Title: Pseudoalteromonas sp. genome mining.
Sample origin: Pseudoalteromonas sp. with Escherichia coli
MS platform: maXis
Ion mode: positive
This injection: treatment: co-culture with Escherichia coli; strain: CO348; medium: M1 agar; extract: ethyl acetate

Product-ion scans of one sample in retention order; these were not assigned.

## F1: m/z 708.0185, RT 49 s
(540.0068 16.4), (582.0208 26.4), (602.0197 100.0), (603.0247 13.4), (604.0282 8.2), (622.0274 16.3), (668.0024 10.0), (669.9960 15.6), (688.0080 14.7), (690.0016 69.5), (691.0049 20.8), (692.0068 11.4), (705.9875 16.1), (708.0160 38.5)

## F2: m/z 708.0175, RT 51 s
(520.0037 10.3), (540.0057 11.7), (582.0132 17.2), (602.0204 100.0), (603.0179 18.9), (622.0314 23.2), (645.0183 13.9), (667.9971 11.0), (670.0025 17.5), (688.0016 8.5), (690.0027 43.1), (690.9911 9.6), (705.9879 23.0), (708.0178 16.2)

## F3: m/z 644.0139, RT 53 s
(106.9473 1.5), (158.9679 2.9), (191.0440 1.6), (226.9492 17.5), (232.9778 1.5), (242.9411 1.8), (281.9396 1.4), (299.9774 1.2), (304.8943 1.3), (362.9346 1.9), (411.1067 1.5), (430.9038 1.4), (473.9995 1.8), (644.0105 100.0)

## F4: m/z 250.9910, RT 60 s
(130.0174 10.6), (132.9391 16.1), (148.9372 10.6), (150.9464 9.6), (162.9355 11.3), (166.9427 19.9), (168.9220 9.5), (176.9293 33.5), (184.9526 8.5), (194.9389 100.0), (195.9435 9.2), (204.9325 62.0), (208.9258 12.0), (212.9530 64.5)

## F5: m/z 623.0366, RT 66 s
(289.9410 8.3), (331.9555 14.2), (351.9598 9.9), (393.9698 24.7), (413.9754 17.6), (415.9711 14.6), (455.9872 20.6), (457.9824 6.8), (475.9937 23.5), (477.9890 38.4), (540.0057 94.4), (541.0087 11.4), (558.0174 30.7), (623.0317 100.0)

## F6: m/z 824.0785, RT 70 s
(203.0492 47.2), (204.0766 2.2), (205.0734 3.0), (288.9271 2.7), (306.9229 2.1), (328.2902 2.0), (362.9327 2.1), (402.4854 2.3), (415.4875 2.3), (422.9771 1.9), (602.3785 2.1), (644.0090 100.0), (645.0190 13.9), (646.0145 3.7)

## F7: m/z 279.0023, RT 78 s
(102.0885 7.5), (112.0378 8.8), (118.0838 7.7), (130.0895 8.8), (150.0822 7.6), (161.0733 9.9), (180.1012 15.3), (198.1113 35.6), (216.1220 100.0), (217.1209 10.2), (234.1296 16.4), (240.9625 9.3), (244.1173 44.3), (262.1266 47.9)

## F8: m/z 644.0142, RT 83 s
(219.9942 4.8), (288.8823 4.8), (305.1431 4.5), (485.7180 3.9), (489.9997 4.1), (501.9337 4.0), (546.8370 8.9), (579.8724 4.6), (602.0501 4.9), (644.0097 100.0)

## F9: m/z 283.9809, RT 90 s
(204.9399 23.1), (222.8859 12.8), (222.9507 29.9), (224.9313 13.7), (234.9234 38.5), (236.9391 21.4), (240.9630 69.3), (242.9449 19.2), (250.9551 12.8), (252.9274 100.0), (258.9759 36.0), (263.8985 14.6), (266.9125 17.7), (268.9570 20.2)

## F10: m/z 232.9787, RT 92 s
(130.9210 69.5), (130.9594 26.1), (132.9418 52.1), (148.9324 42.0), (158.9308 65.2), (166.9446 100.0), (168.9219 28.4), (180.9220 36.3), (184.9522 60.6), (194.9384 73.2), (202.9723 33.9), (203.9335 30.7), (204.9432 22.3), (212.9505 28.5)

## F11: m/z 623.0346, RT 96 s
(289.9420 5.8), (331.9536 10.3), (351.9599 8.4), (393.9686 21.8), (413.9778 13.6), (415.9720 14.1), (455.9856 19.2), (457.9858 7.4), (475.9933 23.0), (477.9893 34.0), (540.0065 89.5), (541.0101 9.2), (558.0154 29.8), (623.0312 100.0)

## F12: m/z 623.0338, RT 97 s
(269.9369 6.8), (289.9434 9.8), (331.9524 14.6), (351.9585 10.0), (393.9704 26.6), (413.9749 18.0), (415.9709 15.8), (455.9868 20.3), (475.9912 25.2), (477.9894 38.7), (540.0071 95.0), (541.0091 12.2), (558.0165 34.8), (623.0325 100.0)

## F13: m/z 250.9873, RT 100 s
(131.0536 8.1), (132.9388 11.9), (148.9328 12.4), (166.9409 23.0), (175.1082 8.1), (176.9318 33.5), (184.9521 17.0), (189.9582 9.2), (191.9504 15.4), (194.9397 84.6), (204.9318 25.0), (210.9573 12.6), (212.9506 100.0), (230.9909 8.7)

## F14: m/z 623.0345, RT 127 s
(289.9415 5.7), (331.9527 14.2), (333.9483 5.9), (351.9598 9.7), (393.9710 21.6), (413.9753 14.6), (415.9715 17.0), (455.9863 18.2), (475.9932 22.6), (477.9887 35.3), (540.0052 97.0), (541.0076 13.7), (558.0159 30.5), (623.0319 100.0)

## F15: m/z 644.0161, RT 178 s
(334.8881 5.6), (383.7744 4.6), (417.7893 5.0), (433.3122 5.4), (464.8066 5.4), (488.8472 4.5), (577.8136 6.1), (644.0101 100.0)

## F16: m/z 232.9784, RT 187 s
(130.9237 22.9), (130.9672 20.7), (132.9387 24.6), (148.9354 57.6), (158.9264 31.6), (166.9442 100.0), (167.9158 49.9), (176.9327 20.9), (180.9223 30.7), (184.9553 44.3), (186.9318 19.1), (194.9409 34.5), (202.9657 22.7), (212.9498 38.5)

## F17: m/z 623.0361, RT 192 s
(289.9413 9.1), (290.9236 5.8), (331.9509 14.2), (351.9582 9.5), (393.9697 23.8), (413.9761 14.4), (415.9710 15.5), (455.9861 20.7), (475.9913 22.8), (477.9882 36.0), (540.0048 98.6), (541.0060 11.0), (558.0151 29.9), (623.0313 100.0)

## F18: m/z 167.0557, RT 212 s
(115.0006 23.3), (116.9692 12.1), (123.0029 11.4), (132.9068 9.5), (132.9626 15.3), (133.0116 57.1), (134.0135 34.3), (135.0117 15.1), (149.0450 13.6), (151.0229 100.0), (152.0277 27.7), (167.0589 7.7)

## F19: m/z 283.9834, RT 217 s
(192.9590 26.0), (204.9394 34.1), (206.9253 29.1), (222.9528 18.0), (224.9297 20.7), (234.9237 36.2), (236.9324 18.6), (240.9635 51.3), (242.9443 18.4), (252.9288 100.0), (258.9740 25.7), (260.9508 17.4), (262.9345 16.2), (266.9037 24.2)

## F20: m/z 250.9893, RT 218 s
(158.9299 7.8), (166.9449 11.2), (174.9372 7.9), (176.9321 8.2), (184.9536 10.5), (191.9561 8.8), (194.9417 100.0), (195.9367 20.3), (203.9350 13.0), (204.9336 25.9), (208.9234 15.9), (212.9499 38.5), (213.9508 10.4), (249.1513 11.5)

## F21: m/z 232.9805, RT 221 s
(130.9224 22.0), (130.9621 26.7), (132.9390 24.6), (164.9646 22.1), (166.9431 73.2), (167.9181 25.4), (176.9304 24.1), (180.9234 19.1), (184.9563 30.4), (192.9614 24.5), (194.9423 100.0), (202.9652 18.7), (210.9712 15.2), (212.9520 87.9)

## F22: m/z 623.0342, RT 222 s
(289.9423 7.1), (331.9536 13.4), (351.9572 8.3), (393.9684 23.0), (413.9758 13.7), (415.9724 15.1), (455.9858 18.7), (457.9848 7.6), (475.9947 25.3), (477.9883 39.8), (540.0054 94.9), (541.0068 10.1), (558.0166 32.1), (623.0304 100.0)

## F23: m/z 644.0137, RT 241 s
(308.1441 5.5), (333.8013 5.0), (368.8308 5.1), (374.9559 5.1), (382.7957 6.0), (435.9583 5.6), (460.4534 6.4), (476.0108 4.9), (486.3079 7.0), (487.8625 7.2), (549.9256 7.4), (560.7501 7.7), (602.0300 10.6), (644.0102 100.0)

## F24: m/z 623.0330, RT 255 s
(269.9352 5.7), (289.9415 6.9), (331.9517 11.5), (351.9589 6.8), (393.9697 19.6), (413.9773 14.1), (415.9711 14.2), (455.9876 18.1), (475.9921 22.2), (477.9883 34.6), (540.0056 89.4), (541.0065 10.1), (558.0184 31.3), (623.0309 100.0)

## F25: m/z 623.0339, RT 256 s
(289.9406 6.3), (331.9520 10.2), (351.9582 10.0), (393.9691 20.9), (413.9750 15.2), (415.9732 10.8), (455.9850 21.1), (475.9934 19.4), (477.9888 35.1), (478.9856 5.2), (540.0050 92.8), (541.0084 11.5), (558.0175 28.7), (623.0317 100.0)

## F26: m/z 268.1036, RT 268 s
(97.0674 10.1), (101.0484 7.1), (119.0289 9.1), (136.0600 100.0), (137.0643 8.5), (159.9759 6.5), (166.9777 5.2), (168.9184 12.1), (185.0166 6.8), (212.9669 7.1), (214.9543 6.8), (219.0338 5.2), (232.1396 5.2), (252.9258 7.1)

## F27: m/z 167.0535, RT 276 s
(109.0647 17.3), (116.0014 8.2), (116.9337 11.2), (118.9406 17.5), (120.9682 10.4), (130.9349 8.6), (132.9058 8.6), (132.9578 8.4), (133.0116 65.4), (134.0119 18.2), (135.0102 20.9), (149.0418 44.2), (151.0210 100.0), (152.0695 8.8)

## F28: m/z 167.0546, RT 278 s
(115.0062 27.3), (119.0488 12.6), (120.9482 13.7), (130.9839 15.8), (133.0130 93.4), (134.0084 14.4), (135.0077 30.5), (135.9971 13.2), (140.1235 16.8), (149.0465 86.0), (151.0222 100.0), (152.0272 26.7), (152.9478 12.8), (167.0518 16.8)

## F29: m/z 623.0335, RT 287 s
(289.9418 8.3), (331.9507 13.8), (351.9600 9.4), (393.9698 22.6), (413.9765 14.9), (415.9729 13.1), (455.9865 19.0), (457.9856 7.1), (475.9919 21.4), (477.9892 35.0), (540.0052 95.9), (541.0074 9.6), (558.0151 28.4), (623.0320 100.0)

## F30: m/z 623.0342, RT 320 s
(289.9431 6.6), (331.9524 13.5), (351.9592 11.6), (393.9692 19.3), (413.9776 14.9), (415.9712 15.2), (455.9858 17.6), (457.9840 6.2), (475.9925 21.5), (477.9902 40.7), (540.0052 90.2), (541.0045 12.3), (558.0173 30.5), (623.0330 100.0)

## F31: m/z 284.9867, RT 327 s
(152.0543 13.6), (173.9516 11.4), (174.9481 17.3), (222.9520 19.9), (234.9223 32.1), (236.9025 11.6), (240.9631 35.7), (242.9389 21.5), (250.9512 22.8), (252.9268 100.0), (253.9234 11.8), (258.9733 22.2), (260.9464 15.6), (268.9543 13.5)

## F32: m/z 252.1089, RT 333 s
(119.0330 11.7), (130.9203 15.1), (132.9389 21.6), (136.0594 100.0), (137.0579 14.0), (158.9286 13.6), (166.9480 15.1), (176.9253 11.3), (184.9510 32.4), (194.9380 26.0), (195.1167 15.8), (203.9397 16.6), (204.9348 18.4), (212.9557 22.5)

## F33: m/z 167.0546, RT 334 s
(102.9664 7.9), (106.9957 7.6), (107.9026 6.0), (111.0424 7.7), (119.0905 8.2), (120.0787 24.2), (132.0439 7.2), (133.0116 55.9), (134.0114 13.4), (149.0481 47.2), (151.0229 100.0), (152.0187 19.8), (152.9523 6.1), (167.0541 23.7)

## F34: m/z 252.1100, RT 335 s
(130.9212 11.9), (132.9374 23.3), (136.0597 100.0), (137.0592 12.7), (148.9349 15.5), (158.9317 11.5), (166.9451 45.8), (176.9393 21.0), (183.9129 13.4), (184.9539 18.1), (194.9354 27.2), (196.9449 11.5), (204.9319 14.9), (212.9493 23.4)

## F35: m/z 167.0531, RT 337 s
(98.0617 11.3), (116.9659 8.3), (117.0030 6.7), (118.9864 11.7), (120.0764 25.0), (123.0629 9.3), (125.0968 6.5), (133.0126 79.9), (134.0103 15.8), (143.9172 9.7), (149.0588 13.7), (150.9176 7.9), (151.0221 100.0), (152.0248 13.5)

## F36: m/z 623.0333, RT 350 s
(289.9419 6.9), (331.9505 12.5), (351.9582 7.2), (393.9700 24.2), (413.9757 15.7), (415.9720 12.8), (455.9872 22.9), (457.9844 6.9), (475.9944 27.2), (477.9886 38.5), (540.0056 100.0), (541.0088 12.7), (558.0189 29.1), (623.0338 96.0)

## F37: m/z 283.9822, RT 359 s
(125.0570 15.8), (204.9437 48.9), (206.9240 21.6), (222.9503 39.0), (224.9305 30.2), (234.9149 43.1), (236.9288 21.0), (240.9618 56.2), (242.9424 24.9), (252.9253 100.0), (254.9380 20.2), (258.9739 46.0), (263.9038 25.6), (270.9401 20.8)

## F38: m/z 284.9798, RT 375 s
(152.0532 47.3), (204.9313 14.5), (206.9240 14.1), (222.9513 19.9), (234.9199 24.3), (240.9645 38.1), (242.9424 24.3), (250.9445 23.2), (252.9290 100.0), (253.9233 18.4), (258.9718 25.6), (262.9288 13.5), (266.9039 12.2), (268.9566 39.6)

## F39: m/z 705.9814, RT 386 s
(479.9378 4.7), (498.2547 6.8), (537.4161 6.0), (581.8023 6.0), (616.7191 4.6), (622.0284 11.1), (623.0306 5.8), (633.7803 5.4), (644.0126 100.0), (645.0193 14.3), (646.0430 10.4), (659.9997 4.5), (685.9768 7.3), (705.9813 41.7)

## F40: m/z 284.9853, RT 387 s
(152.0545 48.6), (222.9534 29.9), (224.9289 16.1), (234.9165 34.4), (236.9262 20.3), (240.9664 30.6), (242.9479 25.1), (250.9436 13.6), (252.9267 100.0), (254.9024 12.2), (258.9731 14.2), (266.9088 15.5), (268.9610 25.2), (270.9508 14.0)

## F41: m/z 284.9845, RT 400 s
(152.0556 100.0), (192.9592 19.8), (210.9693 21.6), (222.9541 18.6), (234.9185 39.4), (240.9669 29.8), (250.9483 14.3), (252.9263 67.2), (253.9248 44.6), (254.9144 15.7), (258.9729 19.4), (266.9107 13.6), (268.9562 47.6), (270.9395 15.9)

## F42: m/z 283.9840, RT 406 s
(152.0550 100.0), (192.9600 15.6), (204.9390 21.5), (222.9521 20.4), (224.9357 24.1), (234.9149 14.2), (236.9310 13.3), (240.9612 48.8), (242.9449 25.7), (250.9492 21.9), (252.9251 68.8), (258.9731 38.0), (266.9094 31.7), (268.9545 37.7)

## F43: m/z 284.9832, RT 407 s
(152.0551 72.7), (192.9571 25.2), (204.9460 12.2), (222.9489 15.6), (234.9180 35.8), (236.9340 15.0), (240.9653 31.3), (241.9717 16.4), (242.9400 20.1), (250.9463 26.8), (252.9264 100.0), (258.9730 13.4), (266.9093 16.0), (268.9550 53.8)

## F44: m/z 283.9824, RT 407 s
(152.0572 63.4), (204.9395 17.2), (206.9203 19.3), (222.9497 32.1), (234.9239 29.2), (240.9646 43.6), (242.9398 17.2), (250.9512 28.1), (251.9500 18.0), (252.9278 100.0), (254.9228 21.4), (258.9708 47.6), (266.9038 17.8), (268.9568 46.3)

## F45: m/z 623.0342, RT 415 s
(289.9437 7.3), (331.9534 11.8), (351.9589 8.6), (393.9701 20.5), (413.9760 12.7), (415.9710 12.1), (455.9873 19.0), (457.9830 6.2), (475.9923 20.8), (477.9893 36.2), (540.0054 85.7), (541.0095 10.3), (558.0168 31.6), (623.0313 100.0)

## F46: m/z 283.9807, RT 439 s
(192.9597 16.4), (204.9425 28.5), (206.9209 22.4), (222.9537 28.1), (234.9172 44.9), (236.9305 18.1), (240.9638 29.3), (242.9443 18.2), (250.9422 20.4), (252.9281 100.0), (253.9226 19.4), (254.9225 11.4), (258.9764 11.9), (260.9531 13.4)

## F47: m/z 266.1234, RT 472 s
(148.9918 8.5), (150.0765 100.0), (151.0780 15.0), (174.8979 10.8), (194.9963 12.4), (204.9411 40.3), (206.9221 22.4), (222.9503 13.4), (229.9148 8.8), (234.9156 11.8), (236.9281 16.0), (240.9632 14.5), (252.9267 35.8), (258.9770 9.8)

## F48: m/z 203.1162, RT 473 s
(105.0276 6.2), (121.0071 8.6), (132.9698 8.7), (166.9410 8.1), (171.0395 5.9), (172.9995 6.2), (173.0651 6.7), (175.9718 6.8), (183.9109 6.3), (187.0867 10.2), (188.0927 100.0), (189.0969 20.1), (201.0011 7.4), (203.1174 17.1)

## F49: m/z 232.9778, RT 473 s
(130.9215 34.0), (130.9597 16.7), (132.9373 31.2), (148.9326 26.2), (158.9299 52.3), (166.9436 100.0), (176.9333 25.3), (180.9213 26.5), (184.9550 52.2), (194.9388 45.6), (202.9645 19.8), (203.9379 19.6), (204.9372 21.8), (212.9499 33.4)

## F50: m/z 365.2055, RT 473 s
(105.0347 11.4), (118.0823 8.0), (136.0613 26.0), (174.9887 8.3), (186.0813 8.5), (218.8642 12.7), (220.9546 8.0), (238.1432 61.2), (241.9226 9.9), (256.8463 8.9), (276.1983 8.9), (282.9148 8.5), (298.7159 8.7), (365.2039 100.0)

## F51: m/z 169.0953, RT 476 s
(95.0124 6.1), (104.9470 7.5), (115.0027 11.7), (120.9798 7.1), (133.0121 100.0), (134.0089 9.7), (134.9923 14.2), (149.0396 13.3), (150.0491 9.0), (151.0234 79.9), (152.0211 17.2), (153.0092 11.2), (167.0598 13.5), (169.0949 7.1)

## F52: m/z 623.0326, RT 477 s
(289.9423 8.9), (331.9536 14.2), (351.9572 6.9), (393.9710 21.8), (413.9761 14.8), (415.9704 12.7), (455.9873 22.0), (457.9821 6.2), (475.9921 23.6), (477.9884 39.5), (540.0061 95.7), (541.0096 13.4), (558.0163 32.1), (623.0326 100.0)

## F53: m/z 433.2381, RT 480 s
(103.1208 26.4), (221.1701 6.5), (222.1505 31.2), (249.1554 21.9), (250.1439 13.7), (253.1537 7.8), (260.0994 8.4), (267.1667 17.8), (268.1543 11.0), (375.1810 9.3), (386.1955 7.0), (387.1943 56.2), (388.1807 100.0), (389.1832 26.6)

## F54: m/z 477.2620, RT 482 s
(191.1005 6.6), (209.1161 4.7), (219.0967 5.9), (266.1735 11.7), (294.1682 29.8), (370.0687 4.9), (414.2000 9.1), (418.1881 8.8), (430.1900 7.6), (432.2048 86.1), (433.2089 31.2), (434.2126 4.6), (475.2429 5.4), (477.2640 100.0)

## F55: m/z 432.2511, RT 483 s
(112.0718 7.3), (182.1317 8.4), (221.1641 10.7), (222.1468 16.1), (239.1371 7.0), (249.1535 9.0), (267.1660 14.0), (268.1598 7.0), (288.0802 18.7), (355.8107 8.0), (387.1941 100.0), (388.1832 48.2), (389.1979 14.2), (432.2498 52.0)

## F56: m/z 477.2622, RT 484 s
(162.1264 7.9), (191.1044 6.9), (266.1718 10.2), (276.1580 8.2), (294.1700 26.7), (295.1694 12.5), (339.2319 4.1), (386.1968 5.4), (387.2067 4.6), (414.1938 5.3), (432.2014 97.4), (433.2030 13.6), (434.2016 6.0), (477.2639 100.0)

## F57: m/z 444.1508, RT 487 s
(115.0556 5.1), (169.0871 4.1), (210.1245 4.3), (220.8591 4.1), (249.0990 6.3), (250.1086 23.1), (266.0990 15.3), (269.1476 5.0), (295.1040 5.3), (312.1062 100.0), (313.1102 16.5), (350.9471 5.0), (405.1758 4.4), (442.2867 4.9)

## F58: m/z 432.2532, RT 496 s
(109.0350 6.9), (125.0728 12.9), (137.0681 69.0), (138.0716 9.1), (182.1263 47.0), (221.1652 15.3), (249.1583 25.4), (250.1689 6.6), (263.1376 6.4), (267.1158 8.3), (294.2129 12.8), (387.1864 14.6), (388.1999 13.3), (432.2527 100.0)

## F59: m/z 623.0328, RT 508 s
(289.9426 5.9), (331.9528 13.9), (351.9565 7.9), (393.9692 22.1), (413.9750 13.7), (415.9712 15.0), (455.9866 21.2), (457.9838 6.5), (475.9937 21.6), (477.9889 34.8), (540.0052 93.9), (541.0052 11.2), (558.0190 30.0), (623.0325 100.0)

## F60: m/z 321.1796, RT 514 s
(131.0408 12.5), (151.0685 9.6), (161.1054 9.3), (186.1333 21.6), (194.1157 100.0), (195.1223 9.8), (196.1222 12.9), (196.9189 18.2), (229.1673 9.6), (232.1290 14.0), (275.1787 29.4), (276.1645 30.2), (277.1924 9.2), (321.1790 84.1)
